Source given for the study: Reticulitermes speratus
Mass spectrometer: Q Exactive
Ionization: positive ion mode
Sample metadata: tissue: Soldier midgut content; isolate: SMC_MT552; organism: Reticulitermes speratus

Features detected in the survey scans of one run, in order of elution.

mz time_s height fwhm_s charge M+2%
703.5406 2692 2.4e4 34 - -
886.7506 2694 1.2e5 11 1 -
836.7348 2694 1.1e5 15 - -
842.7238 2694 5.5e4 21 1 -
883.6794 2694 4.9e4 13 1 -
809.6643 2694 4.9e4 11 - -
856.7391 2694 2.3e4 42 - -
615.4874 2694 2.2e4 84 - -
917.6864 2696 8.8e4 9 1 -
894.7555 2696 7.0e4 11 1 -
915.6853 2696 2.7e4 9 - -
287.2380 2696 2.2e4 15 - -
943.7008 2699 6.4e4 15 1 -
830.7239 2699 4.6e4 20 - -
798.6673 2699 3.7e4 32 - -
241.1798 2699 2.3e4 141 - -
762.2200 2699 2.3e4 39 - -
833.5411 2701 3.1e4 9 - -
304.3079 2701 2.2e4 16 - -
812.6110 2703 8.7e4 11 - -
304.2298 2703 6.5e4 47 - -
353.9829 2703 2.5e4 136 - -
885.6740 2705 9.2e4 11 1 -
863.6924 2705 3.6e4 9 - -
831.7273 2705 2.5e4 46 - -
868.7395 2705 2.4e4 25 - -
708.7231 2705 2.1e4 7 - -
923.7752 2706 8.9e4 20 1 -
304.2337 2706 4.1e4 11 - -
752.7496 2706 3.4e4 11 - -
754.6927 2709 5.3e4 17 1 -
243.0427 2709 3.1e4 42 - -
775.6220 2709 2.2e4 11 - -
785.6638 2710 3.9e4 14 1 -
593.5982 2710 2.8e4 56 - -
888.7627 2710 2.3e4 27 - -
801.6378 2712 1.0e5 16 1 18
814.6424 2712 9.2e4 24 1 -
969.7168 2712 8.7e4 29 1 31
797.6637 2714 5.0e4 29 - -
823.6786 2714 4.8e4 21 1 -
654.6399 2714 3.0e4 7 - -
304.3028 2714 2.3e4 32 - -
869.7428 2714 2.1e4 18 - -
910.7715 2716 4.4e4 9 1 -
270.8549 2716 2.1e4 311 - -
766.6509 2718 3.1e4 9 - -
335.2215 2723 2.3e4 122 - -
313.1433 2724 3.2e4 59 - -
287.0738 2729 4.3e4 759 - -
457.2717 2729 2.1e4 122 - -
865.6690 2731 1.2e5 16 1 -
827.6536 2731 1.0e5 21 1 24
853.6691 2731 8.0e4 32 1 28
891.6849 2731 3.9e4 23 - -
849.6949 2731 3.3e4 16 1 -
870.7555 2733 9.2e4 21 - -
811.6793 2733 3.8e4 30 1 -
694.6138 2733 2.9e4 8 - -
837.6945 2737 2.5e4 35 - -
917.7007 2739 1.1e5 12 1 30
901.7256 2739 3.7e4 10 - -
714.4287 2739 2.9e4 29 - -
273.0619 2740 2.2e4 30 - -
929.7440 2742 4.8e4 8 1 -
858.7552 2743 1.0e5 16 1 -
879.6851 2743 4.5e4 14 1 -
304.2626 2745 4.3e4 21 - -
956.7631 2745 3.5e4 8 - -
423.7766 2745 2.5e4 69 - -
334.8816 2748 2.4e4 57 - -
336.8436 2748 2.4e4 62 - -
515.1792 2748 2.2e4 48 - -
715.4305 2748 2.2e4 25 - -
481.9377 2750 3.1e4 15 - -
395.1422 2752 2.4e4 115 - -
768.7083 2754 1.3e5 11 1 -
789.6377 2754 4.3e4 11 - -
773.6634 2754 2.2e4 21 - -
873.7743 2756 6.0e4 15 - -
864.7665 2756 2.7e4 13 - -
894.7023 2756 2.6e4 7 - -
433.2146 2756 2.5e4 95 - -
871.7592 2758 6.7e4 11 - -
891.6846 2758 3.1e4 13 - -
955.7589 2760 5.1e4 11 1 -
533.3411 2760 4.1e4 30 - -
243.1591 2760 2.2e4 44 - -
223.1691 2762 2.5e4 155 - -
270.2143 2762 2.4e4 113 - -
237.1638 2767 2.5e4 106 - -
269.2473 2767 2.4e4 350 - -
736.7552 2769 3.2e4 10 - -
696.4383 2769 2.7e4 88 - -
302.2329 2769 2.2e4 76 - -
255.1590 2769 2.2e4 24 - -
922.7869 2771 1.0e5 15 1 -
782.7239 2771 9.2e4 30 1 -
335.2215 2771 2.5e4 153 - -
943.7167 2773 4.8e4 11 1 -
